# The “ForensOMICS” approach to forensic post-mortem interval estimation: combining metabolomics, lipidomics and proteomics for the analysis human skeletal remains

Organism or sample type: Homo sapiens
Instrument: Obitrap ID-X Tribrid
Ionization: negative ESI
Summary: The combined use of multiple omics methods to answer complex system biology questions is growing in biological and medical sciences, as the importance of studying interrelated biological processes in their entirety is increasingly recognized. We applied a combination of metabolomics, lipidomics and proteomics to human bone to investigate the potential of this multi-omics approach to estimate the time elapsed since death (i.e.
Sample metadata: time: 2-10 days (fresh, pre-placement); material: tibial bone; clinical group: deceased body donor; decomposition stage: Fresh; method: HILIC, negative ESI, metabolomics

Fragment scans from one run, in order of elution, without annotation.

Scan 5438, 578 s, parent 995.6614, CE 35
    Peak m/z    rel. int.
    102.9209            7
    112.9849           88
    115.1286            7
    118.0316            7
    123.1663            7
    180.9722           14
    246.1450           10
    281.2469           43
    282.2501           13
    283.2632           24
    305.9763           11
    799.6663          100
    895.1812           12

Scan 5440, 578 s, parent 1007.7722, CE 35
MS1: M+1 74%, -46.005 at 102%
    Peak m/z    rel. int.
    145.9700           33
    146.9223           49
    151.1123           32
    171.8993           32
    181.9201           34
    194.9662           37
    281.2471          100
    390.1601           49
    447.4168           43
    516.9078           43
    610.6807           47
    707.5969           43
    749.1951           50
    958.5892           48

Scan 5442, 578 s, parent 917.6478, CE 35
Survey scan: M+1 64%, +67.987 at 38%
    Peak m/z    rel. int.
    102.9561           59
    116.8560           16
    142.8516           18
    224.1579           20
    238.8955           19
    288.1611           23
    296.1196           20
    461.9618           21
    491.4369           24
    556.6509           22
    643.9352           22
    799.6655          100

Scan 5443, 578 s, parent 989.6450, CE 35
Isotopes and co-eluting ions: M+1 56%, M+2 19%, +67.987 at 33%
    Peak m/z    rel. int.
    106.9592            3
    118.9654            8
    146.9603           60
    154.8073            4
    174.9550          100
    204.9393            4
    243.0647            4
    281.2473           15
    375.6503            4
    680.8608            5
    783.9127            4
    943.7883           10

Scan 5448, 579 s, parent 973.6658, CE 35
    Peak m/z    rel. int.
    130.9827           16
    158.9774           31
    191.1422           11
    255.2319           19
    281.2466           41
    426.9656           11
    449.2506           10
    513.0936           10
    719.8046           12
    777.5502           63
    794.5579           21
    795.5612          100
    909.6467           28
    927.7186           15

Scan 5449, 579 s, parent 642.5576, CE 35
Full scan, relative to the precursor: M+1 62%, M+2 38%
    Peak m/z    rel. int.
     83.8668           13
     90.9569           14
    104.0515           13
    118.1336           13
    149.8141           16
    213.8853           15
    259.1928           14
    279.9734           15
    356.8418           15
    463.2731           19
    464.2739           99
    506.3210          100
    578.3474           16
    596.3707           96

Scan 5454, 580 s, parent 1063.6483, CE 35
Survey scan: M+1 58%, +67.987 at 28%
    Peak m/z    rel. int.
    112.9850          100
    117.9897           15
    194.0960           22
    287.7744           23
    512.0194           28
    553.0790           22
    588.2339           23
    613.0990           26
    614.6279           23
    797.7402           26
    873.2628           24

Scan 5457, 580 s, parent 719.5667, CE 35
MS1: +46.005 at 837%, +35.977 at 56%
    Peak m/z    rel. int.
    112.9856           54
    113.8768           26
    256.3013           31
    306.2079           31
    582.1926           27
    628.5255           63
    674.5627          100
    697.4582           23

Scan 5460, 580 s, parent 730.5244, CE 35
    Peak m/z    rel. int.
    177.0195            3
    184.7958            3
    261.1318            4
    375.2397           11
    447.2812            8
    462.2881           89
    480.2966            7
    489.3241            4
    504.0003            3
    552.3386           84
    554.3156            6
    558.4134           13
    594.3856           46
    684.4359          100

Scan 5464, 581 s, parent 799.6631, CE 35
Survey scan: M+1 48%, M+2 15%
    Peak m/z    rel. int.
    100.8641           27
    114.9606           29
    121.1516           34
    204.8744           43
    223.1648           44
    323.9661           50
    486.4917           51
    620.4065           62
    621.3995           73
    799.6665          100

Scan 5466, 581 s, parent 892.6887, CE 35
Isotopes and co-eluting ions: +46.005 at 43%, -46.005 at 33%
    Peak m/z    rel. int.
     99.0200           34
    110.0990           39
    167.1418           54
    179.8654           52
    283.9957          100
    588.9685           74
    613.0113           67

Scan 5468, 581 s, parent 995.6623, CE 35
    Peak m/z    rel. int.
    112.9849           86
    124.8356           15
    131.0234           11
    138.0076           13
    146.9096           12
    164.2133           13
    180.9719           25
    197.0908           14
    209.1163           14
    281.2473           72
    283.2623           49
    325.1434           18
    452.8237           14
    799.6659          100
